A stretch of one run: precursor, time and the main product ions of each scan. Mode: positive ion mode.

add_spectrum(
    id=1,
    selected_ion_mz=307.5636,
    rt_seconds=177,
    moz=[135.0412, 143.0032, 156.9881, 163.0394, 203.0247, 237.0087, 255.0225, 287.0518, 296.0547, 305.0483],
    I=[15, 13, 9, 100, 10, 21, 11, 13, 27, 9]
)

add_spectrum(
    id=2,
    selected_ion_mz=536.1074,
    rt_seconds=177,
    moz=[135.0451, 145.0294, 163.0400, 164.0456, 197.0431, 215.0526, 255.0178, 263.1399, 273.0280, 377.0810],
    I=[6, 13, 100, 6, 9, 16, 7, 7, 16, 45]
)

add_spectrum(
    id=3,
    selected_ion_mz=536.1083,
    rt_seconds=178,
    moz=[135.0436, 163.0389, 179.0289, 215.0432, 255.0130, 359.0797, 374.1635, 377.0830, 378.0804, 393.0526],
    I=[17, 100, 10, 9, 9, 10, 7, 37, 6, 6]
)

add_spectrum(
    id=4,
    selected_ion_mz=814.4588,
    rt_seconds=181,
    moz=[168.0679, 533.3669, 574.3849, 592.3890, 606.0096, 623.0228, 736.4293, 754.4439, 755.4328, 814.4602],
    I=[9, 9, 12, 14, 9, 10, 10, 51, 13, 100]
)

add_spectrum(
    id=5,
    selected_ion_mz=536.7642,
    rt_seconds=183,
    moz=[163.0403, 165.0558, 167.0690, 188.0153, 271.9610, 377.0833, 393.0612, 527.7590, 528.2610, 528.7580],
    I=[32, 28, 24, 17, 22, 19, 17, 37, 100, 21]
)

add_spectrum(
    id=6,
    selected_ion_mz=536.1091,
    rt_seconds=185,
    moz=[135.0450, 145.0265, 163.0398, 164.0445, 185.0197, 215.0490, 237.0047, 359.0745, 377.0823, 536.1046],
    I=[10, 10, 100, 13, 22, 9, 12, 15, 20, 9]
)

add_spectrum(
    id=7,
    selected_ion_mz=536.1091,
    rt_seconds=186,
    moz=[135.0420, 145.0256, 163.0394, 164.0452, 165.0471, 237.0060, 273.0270, 337.0947, 377.0845, 536.1059],
    I=[12, 11, 100, 14, 8, 7, 18, 15, 24, 10]
)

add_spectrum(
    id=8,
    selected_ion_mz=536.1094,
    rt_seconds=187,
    moz=[135.0440, 163.0377, 255.0217, 323.1143, 359.0584, 377.0809, 411.0620, 449.5192, 499.2880, 521.1034],
    I=[7, 100, 8, 7, 9, 23, 7, 9, 9, 10]
)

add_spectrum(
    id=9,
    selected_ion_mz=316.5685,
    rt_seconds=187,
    moz=[105.0338, 135.0431, 142.9978, 149.0587, 150.0635, 163.0380, 221.0326, 228.0703, 255.0213, 273.0193],
    I=[20, 6, 6, 100, 8, 67, 5, 8, 9, 8]
)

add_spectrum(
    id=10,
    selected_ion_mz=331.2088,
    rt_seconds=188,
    moz=[89.0579, 139.0058, 149.0590, 150.0622, 163.0399, 175.1497, 273.0318, 302.8782, 329.1849, 331.2111],
    I=[4, 4, 44, 9, 13, 4, 6, 4, 11, 100]
)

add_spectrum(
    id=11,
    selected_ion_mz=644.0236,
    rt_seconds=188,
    moz=[133.0635, 278.9882, 326.1988, 394.0448, 411.0538, 451.4931, 500.2209, 558.0147, 600.3717, 638.6151],
    I=[61, 72, 93, 67, 100, 61, 83, 65, 61, 65]
)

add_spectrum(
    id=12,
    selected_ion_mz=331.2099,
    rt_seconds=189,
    moz=[105.0347, 117.0332, 135.0455, 149.0610, 159.1144, 163.0385, 213.2230, 317.1754, 329.1955, 331.2105],
    I=[3, 5, 3, 28, 3, 9, 3, 3, 13, 100]
)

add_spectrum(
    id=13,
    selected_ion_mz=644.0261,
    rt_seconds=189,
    moz=[236.9763, 273.0284, 328.0616, 397.0866, 514.9459, 549.6431, 594.2195, 602.0222, 622.0283, 641.0001],
    I=[56, 61, 53, 58, 62, 55, 53, 100, 65, 62]
)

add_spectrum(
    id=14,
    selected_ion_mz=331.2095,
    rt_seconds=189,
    moz=[105.0325, 119.0493, 120.0829, 123.0819, 149.0593, 163.0365, 244.0741, 273.0217, 329.1925, 331.2112],
    I=[4, 2, 2, 3, 26, 6, 2, 2, 5, 100]
)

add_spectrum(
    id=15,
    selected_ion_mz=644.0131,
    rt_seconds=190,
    moz=[84.0779, 163.0399, 239.2365, 284.0826, 329.1418, 454.1253, 540.1260, 562.0306, 591.2428, 644.0154],
    I=[7, 8, 8, 10, 8, 7, 13, 8, 9, 100]
)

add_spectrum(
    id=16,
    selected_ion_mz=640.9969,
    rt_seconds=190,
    moz=[163.0404, 205.0365, 251.0339, 374.6643, 412.0723, 518.0312, 528.1796, 542.6924, 545.0320, 622.0338],
    I=[100, 45, 52, 66, 45, 45, 49, 55, 46, 86]
)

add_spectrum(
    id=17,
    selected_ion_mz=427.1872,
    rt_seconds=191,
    moz=[117.0321, 118.0429, 145.0274, 149.0571, 163.0373, 177.0552, 178.0557, 251.1328, 265.1566, 427.1827],
    I=[17, 12, 55, 17, 41, 100, 17, 32, 59, 63]
)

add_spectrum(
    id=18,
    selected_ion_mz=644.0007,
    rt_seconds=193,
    moz=[178.0540, 220.0268, 274.0397, 329.2272, 397.0546, 508.5134, 525.6261, 528.9570, 602.0260, 640.9955],
    I=[35, 31, 34, 31, 32, 31, 31, 55, 100, 56]
)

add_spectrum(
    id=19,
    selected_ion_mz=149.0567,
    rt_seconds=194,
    moz=[99.0024, 105.0335, 107.0250, 112.0745, 122.0199, 128.9631, 130.0823, 131.9859, 149.0590],
    I=[3, 12, 5, 3, 4, 6, 3, 4, 100]
)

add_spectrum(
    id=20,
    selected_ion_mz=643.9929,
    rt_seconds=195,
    moz=[145.0267, 159.0880, 279.0799, 337.1042, 352.9231, 369.8512, 411.1008, 597.3015, 606.5417, 641.0173],
    I=[64, 52, 47, 100, 48, 61, 53, 53, 61, 56]
)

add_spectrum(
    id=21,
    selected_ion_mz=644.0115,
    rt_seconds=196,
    moz=[147.1203, 163.0406, 243.1633, 292.0915, 332.9735, 560.0557, 566.5853, 640.9921, 642.1634, 644.0118],
    I=[10, 11, 11, 11, 13, 11, 11, 13, 13, 100]
)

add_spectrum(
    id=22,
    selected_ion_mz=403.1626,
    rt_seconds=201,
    moz=[84.0839, 150.0557, 167.9385, 231.1349, 237.0459, 243.9440, 264.9380, 301.1080, 387.8507, 403.1655],
    I=[5, 5, 5, 5, 6, 5, 5, 6, 5, 100]
)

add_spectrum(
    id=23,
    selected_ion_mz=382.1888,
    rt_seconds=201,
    moz=[91.0531, 119.0478, 147.0429, 161.0001, 201.0919, 209.1143, 235.1480, 236.1482, 285.9624, 301.9870],
    I=[12, 31, 100, 10, 11, 11, 62, 23, 11, 11]
)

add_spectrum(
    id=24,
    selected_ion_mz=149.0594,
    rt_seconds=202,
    moz=[105.0314, 112.0792, 149.0589],
    I=[20, 4, 100]
)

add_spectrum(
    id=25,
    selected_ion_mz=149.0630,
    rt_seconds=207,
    moz=[105.0326, 122.0131, 147.0352],
    I=[100, 83, 86]
)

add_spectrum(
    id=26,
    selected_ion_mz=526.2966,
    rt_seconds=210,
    moz=[163.0625, 211.0212, 231.0200, 257.0632, 338.0960, 391.0876, 426.4482, 439.0414, 472.5111, 517.8540],
    I=[100, 82, 75, 57, 53, 61, 65, 57, 59, 100]
)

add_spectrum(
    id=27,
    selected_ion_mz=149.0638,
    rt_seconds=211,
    moz=[102.0496, 105.0337, 106.0390, 122.0163, 132.9298, 138.0010, 149.0602],
    I=[5, 19, 9, 4, 4, 6, 100]
)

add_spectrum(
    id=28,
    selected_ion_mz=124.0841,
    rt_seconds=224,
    moz=[79.0521, 83.0585, 124.0870],
    I=[6, 6, 100]
)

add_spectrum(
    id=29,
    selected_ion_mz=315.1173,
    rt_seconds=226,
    moz=[98.9733, 105.0340, 105.9605, 140.9998, 149.0594, 150.0618, 169.0124, 233.0615, 299.1410, 312.9833],
    I=[6, 14, 9, 6, 100, 8, 6, 6, 7, 6]
)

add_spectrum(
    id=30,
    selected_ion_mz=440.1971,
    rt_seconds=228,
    moz=[145.0291, 149.0979, 177.0546, 178.0606, 217.0853, 265.0867, 323.0891, 324.1037, 346.8247, 422.1521],
    I=[31, 11, 100, 16, 11, 14, 20, 11, 12, 16]
)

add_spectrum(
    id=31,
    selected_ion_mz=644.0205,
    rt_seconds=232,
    moz=[229.1512, 250.9523, 251.9274, 315.0688, 335.0589, 532.7775, 557.0493, 559.8907, 609.6968, 641.0129],
    I=[55, 51, 48, 48, 51, 51, 50, 55, 58, 100]
)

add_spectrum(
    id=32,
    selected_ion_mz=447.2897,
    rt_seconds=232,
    moz=[190.1679, 299.1490, 313.1599, 319.0471, 320.1794, 349.1109, 388.9962, 401.0344, 439.1823, 447.2948],
    I=[10, 10, 9, 8, 7, 7, 8, 7, 12, 100]
)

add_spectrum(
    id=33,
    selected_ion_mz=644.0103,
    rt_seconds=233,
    moz=[151.0425, 300.1260, 314.0968, 372.2160, 376.9693, 392.0519, 524.8402, 545.9663, 594.7649, 644.0145],
    I=[10, 9, 11, 8, 9, 10, 11, 9, 9, 100]
)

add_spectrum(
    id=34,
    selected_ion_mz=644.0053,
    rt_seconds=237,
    moz=[211.8903, 259.0872, 299.0872, 359.2679, 479.9037, 511.0854, 568.3249, 570.7241, 640.9988, 644.0095],
    I=[11, 10, 9, 10, 9, 11, 13, 10, 13, 100]
)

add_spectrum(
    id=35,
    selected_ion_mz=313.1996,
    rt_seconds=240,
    moz=[85.0237, 149.0268, 149.0596, 167.1076, 209.0739, 215.1310, 238.0116, 271.1431, 272.1541, 313.1982],
    I=[7, 10, 100, 6, 6, 9, 6, 8, 8, 68]
)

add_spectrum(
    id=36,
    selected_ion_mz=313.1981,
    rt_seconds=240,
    moz=[105.0319, 105.0696, 147.0636, 149.0597, 191.1280, 233.1171, 239.1870, 273.0655, 275.2026, 313.1990],
    I=[14, 7, 6, 100, 10, 6, 6, 6, 7, 33]
)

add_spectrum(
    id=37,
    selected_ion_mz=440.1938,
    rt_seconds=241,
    moz=[157.9930, 177.0555, 269.9352, 290.1571, 314.9319, 325.1044, 330.9462, 351.0856, 392.0676, 438.1822],
    I=[9, 100, 9, 14, 9, 14, 10, 25, 17, 9]
)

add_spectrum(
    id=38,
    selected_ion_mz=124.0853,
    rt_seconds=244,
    moz=[84.9570, 102.0182, 118.0355, 122.0809, 124.0862],
    I=[11, 7, 7, 7, 100]
)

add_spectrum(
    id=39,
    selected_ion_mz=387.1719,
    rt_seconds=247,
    moz=[79.0542, 107.0878, 201.9809, 276.9086, 277.1937, 329.1067, 335.1067, 343.1125, 385.1836, 387.1699],
    I=[6, 6, 10, 6, 6, 11, 8, 54, 16, 100]
)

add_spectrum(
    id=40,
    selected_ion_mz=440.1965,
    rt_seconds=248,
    moz=[124.9893, 145.0292, 177.0541, 178.0593, 225.1735, 272.9432, 308.0653, 322.8589, 389.8083, 422.1660],
    I=[4, 24, 100, 4, 4, 4, 16, 4, 4, 5]
)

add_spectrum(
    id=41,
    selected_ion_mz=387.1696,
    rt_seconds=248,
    moz=[129.9171, 135.1084, 147.1210, 154.0950, 170.9596, 225.8862, 270.0983, 298.0562, 343.1094, 387.1707],
    I=[6, 7, 6, 8, 7, 6, 8, 7, 32, 100]
)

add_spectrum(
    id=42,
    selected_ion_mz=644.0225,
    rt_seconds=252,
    moz=[208.1202, 235.1517, 236.9595, 346.0779, 384.3671, 421.6736, 518.0343, 553.6597, 616.8192, 642.2799],
    I=[88, 95, 73, 70, 70, 100, 75, 88, 83, 75]
)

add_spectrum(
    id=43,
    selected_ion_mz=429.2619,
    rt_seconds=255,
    moz=[175.1445, 223.0334, 243.0717, 247.9259, 352.9848, 357.9349, 361.4278, 390.0193, 427.2352, 429.2609],
    I=[2, 2, 2, 2, 2, 2, 3, 3, 3, 100]
)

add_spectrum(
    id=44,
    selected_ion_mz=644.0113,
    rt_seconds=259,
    moz=[142.9948, 181.1058, 309.1195, 370.0915, 417.3329, 465.1589, 479.0996, 565.8206, 640.9944, 644.0092],
    I=[6, 5, 5, 5, 12, 6, 6, 6, 7, 100]
)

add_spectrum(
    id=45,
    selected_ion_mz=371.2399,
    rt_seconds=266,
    moz=[166.1577, 221.9332, 229.9234, 232.1342, 315.9815, 334.0700, 338.2528, 348.1592, 355.2669, 371.2382],
    I=[11, 13, 12, 10, 10, 11, 9, 11, 19, 100]
)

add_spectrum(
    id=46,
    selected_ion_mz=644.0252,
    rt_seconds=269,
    moz=[142.9414, 177.0545, 269.0210, 428.9391, 437.2149, 498.1227, 512.1101, 512.9366, 547.5285, 617.9785],
    I=[58, 86, 96, 80, 56, 86, 100, 60, 80, 70]
)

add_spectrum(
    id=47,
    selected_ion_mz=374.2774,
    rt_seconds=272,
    moz=[145.1006, 159.1159, 213.1641, 227.1794, 239.1799, 245.1530, 337.2536, 355.2637, 356.2667, 374.2769],
    I=[6, 6, 6, 6, 9, 7, 6, 100, 30, 10]
)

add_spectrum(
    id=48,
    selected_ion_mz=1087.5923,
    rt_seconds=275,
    moz=[153.0502, 213.1137, 231.1241, 256.2354, 273.2445, 278.3232, 293.1243, 296.0719, 377.1792, 378.1823],
    I=[13, 39, 100, 15, 20, 14, 15, 13, 38, 20]
)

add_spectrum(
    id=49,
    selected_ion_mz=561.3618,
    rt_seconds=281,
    moz=[94.9315, 124.0781, 169.1010, 193.0830, 233.1764, 252.9925, 280.9907, 357.1508, 442.0929, 561.3650],
    I=[7, 9, 9, 11, 7, 7, 7, 8, 7, 100]
)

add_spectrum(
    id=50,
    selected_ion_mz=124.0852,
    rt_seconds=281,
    moz=[84.0447, 124.0859],
    I=[5, 100]
)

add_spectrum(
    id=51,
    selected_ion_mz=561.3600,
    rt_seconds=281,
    moz=[83.0866, 129.0552, 140.0854, 177.0534, 234.8789, 265.9893, 386.1415, 485.2414, 526.9868, 561.3638],
    I=[10, 11, 13, 11, 10, 10, 11, 13, 12, 100]
)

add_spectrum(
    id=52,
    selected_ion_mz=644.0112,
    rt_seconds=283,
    moz=[366.1245, 423.9426, 430.2413, 492.1666, 500.1383, 504.6932, 524.3730, 540.0439, 577.1838, 644.0087],
    I=[7, 7, 6, 7, 8, 7, 7, 7, 11, 100]
)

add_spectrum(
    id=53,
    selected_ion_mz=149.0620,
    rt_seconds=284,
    moz=[81.0242, 82.9448, 84.9576, 105.0349, 106.9850, 122.0053, 122.0227, 131.9729, 146.0477, 149.0600],
    I=[6, 6, 4, 10, 5, 7, 6, 5, 8, 100]
)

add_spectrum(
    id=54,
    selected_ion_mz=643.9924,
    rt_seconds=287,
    moz=[80.9520, 201.1236, 243.9399, 307.0901, 331.0047, 396.8056, 465.3185, 488.4960, 564.0163, 588.1594],
    I=[100, 73, 81, 81, 78, 73, 65, 73, 95, 73]
)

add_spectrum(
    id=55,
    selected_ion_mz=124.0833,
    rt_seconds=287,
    moz=[80.0526, 83.0468, 84.0426, 84.9588, 90.0543, 102.9709, 113.9635, 115.9659, 124.0859],
    I=[3, 3, 2, 2, 4, 5, 3, 2, 100]
)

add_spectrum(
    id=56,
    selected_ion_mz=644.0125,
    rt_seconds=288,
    moz=[314.1223, 315.2091, 547.0203, 561.1943, 591.4143, 601.1002, 604.9750, 612.2448, 641.4753, 644.0180],
    I=[9, 9, 10, 9, 10, 13, 9, 11, 11, 100]
)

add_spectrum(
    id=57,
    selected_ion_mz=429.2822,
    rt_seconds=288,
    moz=[144.1020, 177.0323, 177.9719, 242.1815, 264.8938, 299.9924, 311.2924, 403.0118, 427.3020, 429.2834],
    I=[10, 13, 9, 12, 10, 10, 10, 11, 10, 100]
)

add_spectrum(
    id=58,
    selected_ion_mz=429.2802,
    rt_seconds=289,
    moz=[153.0569, 164.0940, 233.0014, 295.1565, 311.1151, 344.2943, 358.7599, 379.1845, 387.2358, 429.2848],
    I=[8, 8, 8, 8, 8, 8, 9, 8, 12, 100]
)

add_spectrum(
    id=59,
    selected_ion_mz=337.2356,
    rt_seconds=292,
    moz=[105.0391, 125.0871, 194.9830, 202.1119, 237.1098, 249.0544, 297.1575, 335.1428, 335.1909, 337.2351],
    I=[2, 2, 2, 3, 2, 2, 2, 4, 2, 100]
)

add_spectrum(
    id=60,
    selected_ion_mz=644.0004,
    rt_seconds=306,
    moz=[183.1526, 194.0122, 278.9297, 342.2502, 411.9404, 427.2655, 576.9604, 582.3702, 619.1502, 622.0469],
    I=[65, 67, 65, 95, 75, 73, 65, 85, 80, 100]
)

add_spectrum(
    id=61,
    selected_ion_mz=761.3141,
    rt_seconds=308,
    moz=[137.0981, 197.1121, 241.1365, 299.1380, 300.1426, 475.1214, 475.1693, 476.1818, 579.0635, 759.2707],
    I=[8, 11, 27, 100, 12, 9, 77, 33, 10, 9]
)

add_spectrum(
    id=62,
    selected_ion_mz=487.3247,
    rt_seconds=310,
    moz=[89.0367, 177.0185, 240.0300, 340.0431, 367.9368, 397.9477, 402.9893, 406.0336, 470.2830, 487.3234],
    I=[9, 14, 8, 9, 11, 10, 12, 12, 9, 100]
)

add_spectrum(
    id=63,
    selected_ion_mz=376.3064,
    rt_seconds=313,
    moz=[135.1152, 149.1319, 159.1139, 163.1481, 187.1491, 193.1223, 203.1769, 357.2311, 357.2788, 358.2845],
    I=[14, 11, 17, 9, 8, 11, 7, 8, 100, 20]
)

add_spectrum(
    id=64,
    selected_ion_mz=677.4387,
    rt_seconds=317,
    moz=[149.0636, 220.0166, 307.1665, 316.0246, 334.9787, 337.1072, 372.0164, 503.3143, 598.7188, 677.4442],
    I=[6, 6, 7, 6, 7, 14, 8, 8, 8, 100]
)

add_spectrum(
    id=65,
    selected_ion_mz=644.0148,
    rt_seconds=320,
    moz=[121.1036, 242.9276, 282.8954, 504.0940, 577.9211, 600.4539, 618.1727, 640.7847, 642.3032, 644.0111],
    I=[7, 10, 9, 7, 8, 15, 7, 9, 8, 100]
)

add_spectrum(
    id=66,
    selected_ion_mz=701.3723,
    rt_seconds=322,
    moz=[184.0642, 356.9937, 401.7054, 432.9627, 614.0910, 634.7792, 643.9623, 644.0107, 645.0246, 701.3715],
    I=[8, 5, 5, 5, 4, 5, 5, 25, 6, 100]
)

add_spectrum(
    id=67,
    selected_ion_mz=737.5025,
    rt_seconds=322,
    moz=[110.0932, 136.9157, 184.0720, 257.9304, 277.7422, 374.7646, 381.0995, 482.9344, 631.2011, 737.5060],
    I=[7, 6, 13, 11, 8, 6, 9, 7, 7, 100]
)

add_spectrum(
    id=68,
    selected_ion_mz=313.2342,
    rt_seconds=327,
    moz=[149.0605, 161.0708, 170.1983, 193.0111, 196.8756, 255.0160, 279.9314, 296.2141, 297.2371, 313.2309],
    I=[100, 7, 7, 8, 9, 7, 12, 9, 7, 34]
)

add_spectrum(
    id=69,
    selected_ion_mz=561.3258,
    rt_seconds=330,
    moz=[107.0707, 301.0616, 307.1785, 352.1398, 396.2848, 413.1375, 498.5305, 515.3188, 539.5520, 561.3229],
    I=[10, 11, 9, 10, 8, 8, 12, 21, 9, 100]
)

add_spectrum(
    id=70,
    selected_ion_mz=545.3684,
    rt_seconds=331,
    moz=[95.0784, 149.0980, 205.8779, 252.9278, 446.5325, 450.3029, 469.1384, 477.8496, 503.3420, 545.3700],
    I=[12, 11, 15, 12, 9, 10, 12, 9, 9, 100]
)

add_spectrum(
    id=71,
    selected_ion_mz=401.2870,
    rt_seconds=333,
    moz=[134.0657, 138.0984, 285.0651, 296.9501, 313.1100, 321.0953, 331.2266, 354.9165, 399.3105, 401.2847],
    I=[5, 6, 5, 8, 7, 5, 6, 6, 11, 100]
)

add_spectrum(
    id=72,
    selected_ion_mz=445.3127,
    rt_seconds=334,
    moz=[111.1135, 133.0664, 212.0116, 245.0642, 362.9530, 417.0010, 424.2292, 442.2615, 443.7324, 445.3152],
    I=[8, 7, 8, 9, 8, 10, 8, 7, 7, 100]
)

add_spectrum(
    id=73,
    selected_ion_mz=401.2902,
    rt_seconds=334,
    moz=[115.9653, 157.0644, 268.2282, 300.9427, 335.1439, 366.9229, 369.0180, 385.0172, 397.9620, 401.2855],
    I=[6, 6, 8, 6, 7, 8, 7, 7, 9, 100]
)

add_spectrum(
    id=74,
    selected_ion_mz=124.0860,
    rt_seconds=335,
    moz=[91.0168, 124.0865],
    I=[4, 100]
)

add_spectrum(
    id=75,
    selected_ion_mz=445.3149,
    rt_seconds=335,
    moz=[97.0634, 128.0689, 178.9553, 195.0308, 362.7260, 396.0145, 443.1237, 443.2524, 443.3423, 445.3105],
    I=[8, 10, 9, 11, 13, 8, 8, 10, 9, 100]
)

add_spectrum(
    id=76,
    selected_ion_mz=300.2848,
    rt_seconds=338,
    moz=[83.0829, 95.0858, 99.0425, 109.1081, 252.2711, 253.2760, 254.1496, 254.2816, 282.2790, 283.2807],
    I=[6, 10, 4, 5, 6, 4, 4, 4, 100, 26]
)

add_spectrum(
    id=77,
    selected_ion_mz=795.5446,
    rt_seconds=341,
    moz=[175.1359, 226.9517, 233.1598, 518.8730, 623.0807, 763.0283, 791.6210, 792.5948, 793.5172, 795.5447],
    I=[1, 2, 2, 2, 2, 2, 2, 3, 2, 100]
)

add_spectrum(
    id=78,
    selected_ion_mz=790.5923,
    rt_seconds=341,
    moz=[117.0916, 168.0356, 184.0715, 320.0932, 451.2178, 614.9140, 620.9831, 644.0159, 773.5563, 790.5882],
    I=[38, 21, 26, 19, 27, 22, 20, 23, 21, 100]
)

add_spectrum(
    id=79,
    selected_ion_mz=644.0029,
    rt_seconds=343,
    moz=[214.9590, 243.1284, 303.3059, 328.8615, 352.1110, 580.1451, 595.0307, 601.0101, 642.1819, 644.0079],
    I=[9, 12, 9, 9, 10, 8, 8, 9, 8, 100]
)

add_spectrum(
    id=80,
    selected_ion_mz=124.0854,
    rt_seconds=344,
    moz=[83.0537, 124.0864],
    I=[5, 100]
)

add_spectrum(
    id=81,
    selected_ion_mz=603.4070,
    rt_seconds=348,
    moz=[96.0528, 172.1033, 288.9628, 355.2765, 408.1449, 412.9993, 507.0944, 537.2334, 597.6328, 603.4110],
    I=[6, 8, 6, 6, 7, 6, 6, 7, 6, 100]
)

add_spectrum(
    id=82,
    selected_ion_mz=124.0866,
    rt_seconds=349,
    moz=[107.0630, 124.0861],
    I=[2, 100]
)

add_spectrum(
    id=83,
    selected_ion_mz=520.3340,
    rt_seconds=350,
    moz=[184.0716, 185.0522, 317.2666, 400.6985, 408.0354, 478.3022, 485.2792, 487.9734, 502.3306, 520.3398],
    I=[64, 13, 13, 12, 10, 12, 11, 12, 11, 100]
)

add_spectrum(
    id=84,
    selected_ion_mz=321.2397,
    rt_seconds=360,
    moz=[81.0692, 119.0889, 123.1210, 154.9415, 165.1216, 252.8956, 257.9846, 263.2415, 319.2156, 321.2368],
    I=[10, 8, 10, 7, 9, 7, 9, 7, 18, 100]
)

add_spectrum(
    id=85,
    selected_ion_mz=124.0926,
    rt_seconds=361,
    moz=[83.0617, 84.0433, 98.0723, 119.9909],
    I=[93, 100, 31, 52]
)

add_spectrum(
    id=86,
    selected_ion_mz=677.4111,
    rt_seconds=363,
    moz=[338.1085, 365.1374, 401.2058, 538.5346, 575.3593, 581.3052, 590.3920, 632.4020, 675.5543, 677.4078],
    I=[6, 16, 7, 19, 9, 7, 8, 10, 7, 100]
)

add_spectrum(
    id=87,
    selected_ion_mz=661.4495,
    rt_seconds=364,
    moz=[177.1105, 199.1480, 211.9695, 235.0467, 263.1237, 300.1164, 429.9999, 463.8318, 522.5324, 661.4467],
    I=[10, 8, 9, 9, 8, 8, 10, 8, 12, 100]
)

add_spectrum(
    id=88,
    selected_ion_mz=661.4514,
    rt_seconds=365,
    moz=[101.0926, 155.1040, 162.0521, 272.0320, 512.2762, 523.4636, 545.0963, 595.2814, 619.3977, 661.4503],
    I=[9, 8, 9, 7, 8, 8, 8, 7, 9, 100]
)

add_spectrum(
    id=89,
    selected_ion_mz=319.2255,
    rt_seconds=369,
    moz=[86.0988, 125.0982, 131.0030, 161.0184, 175.1015, 269.9432, 275.1321, 284.1345, 315.1400, 319.2227],
    I=[7, 8, 5, 10, 7, 8, 6, 6, 9, 100]
)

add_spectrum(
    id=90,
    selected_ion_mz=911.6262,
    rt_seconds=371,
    moz=[117.0916, 233.1762, 379.9153, 397.1906, 583.0850, 621.4222, 726.8276, 827.0239, 907.6281, 911.6318],
    I=[9, 8, 7, 8, 8, 8, 9, 8, 10, 100]
)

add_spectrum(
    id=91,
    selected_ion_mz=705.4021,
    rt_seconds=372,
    moz=[95.0812, 124.9967, 164.9381, 184.0701, 543.3490, 565.5037, 566.5516, 644.0236, 703.5784, 705.4005],
    I=[2, 4, 2, 13, 9, 2, 4, 2, 6, 100]
)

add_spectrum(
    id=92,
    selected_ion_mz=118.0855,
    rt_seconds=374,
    moz=[118.0865, 118.1200],
    I=[100, 12]
)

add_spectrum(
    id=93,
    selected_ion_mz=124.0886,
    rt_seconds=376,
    moz=[83.0577, 84.0661, 101.9467, 124.0864],
    I=[3, 3, 4, 100]
)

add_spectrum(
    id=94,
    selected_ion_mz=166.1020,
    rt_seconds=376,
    moz=[83.0587, 84.0431, 84.9617, 102.9692, 124.0878, 125.9868, 133.0822, 144.0010],
    I=[6, 5, 13, 5, 100, 6, 5, 7]
)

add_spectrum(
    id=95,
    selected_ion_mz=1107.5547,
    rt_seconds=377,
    moz=[112.9998, 195.1008, 203.0552, 216.8752, 240.0899, 338.1144, 348.0090, 390.0859, 433.1669, 1107.5562],
    I=[9, 8, 8, 9, 10, 20, 15, 8, 10, 100]
)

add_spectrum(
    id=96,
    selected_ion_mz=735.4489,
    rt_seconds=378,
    moz=[172.0573, 183.0629, 184.0708, 469.3541, 631.4026, 673.0500, 688.2308, 689.4429, 690.4442, 735.4470],
    I=[8, 13, 22, 8, 20, 9, 10, 19, 11, 100]
)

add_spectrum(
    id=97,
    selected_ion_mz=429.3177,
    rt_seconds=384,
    moz=[118.9193, 119.0865, 176.9985, 262.8730, 324.1161, 339.2922, 340.2213, 346.9016, 427.2278, 429.3207],
    I=[6, 6, 6, 6, 6, 8, 7, 7, 6, 100]
)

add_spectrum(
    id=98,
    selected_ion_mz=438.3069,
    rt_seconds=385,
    moz=[81.0681, 85.0981, 148.0147, 248.9031, 266.2917, 267.2821, 284.2971, 312.8475, 420.2843, 421.3619],
    I=[24, 27, 29, 25, 100, 26, 48, 25, 49, 43]
)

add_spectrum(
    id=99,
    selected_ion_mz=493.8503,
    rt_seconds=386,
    moz=[81.0289, 81.0674, 86.0938, 104.1076, 175.1280, 184.0731, 186.1131, 258.1221, 413.2896, 478.3286],
    I=[15, 12, 13, 39, 12, 100, 13, 12, 12, 13]
)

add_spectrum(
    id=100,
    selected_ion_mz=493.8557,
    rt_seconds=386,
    moz=[95.0849, 104.1050, 117.0895, 175.1384, 184.0731, 205.0381, 215.1472, 225.1139, 313.2678, 354.3016],
    I=[7, 22, 15, 7, 100, 7, 8, 7, 9, 10]
)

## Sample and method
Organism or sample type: Homo sapiens
Mass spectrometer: impact
Preparation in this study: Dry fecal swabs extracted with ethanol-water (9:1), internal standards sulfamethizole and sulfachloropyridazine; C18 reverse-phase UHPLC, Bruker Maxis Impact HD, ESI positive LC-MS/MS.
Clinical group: healthy
Material: feces
Extract: ethanol-water (9:1)
Time: day 24
Method: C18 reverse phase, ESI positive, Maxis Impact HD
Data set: Malawi Legume Study
Tags: Stool, metabolomics
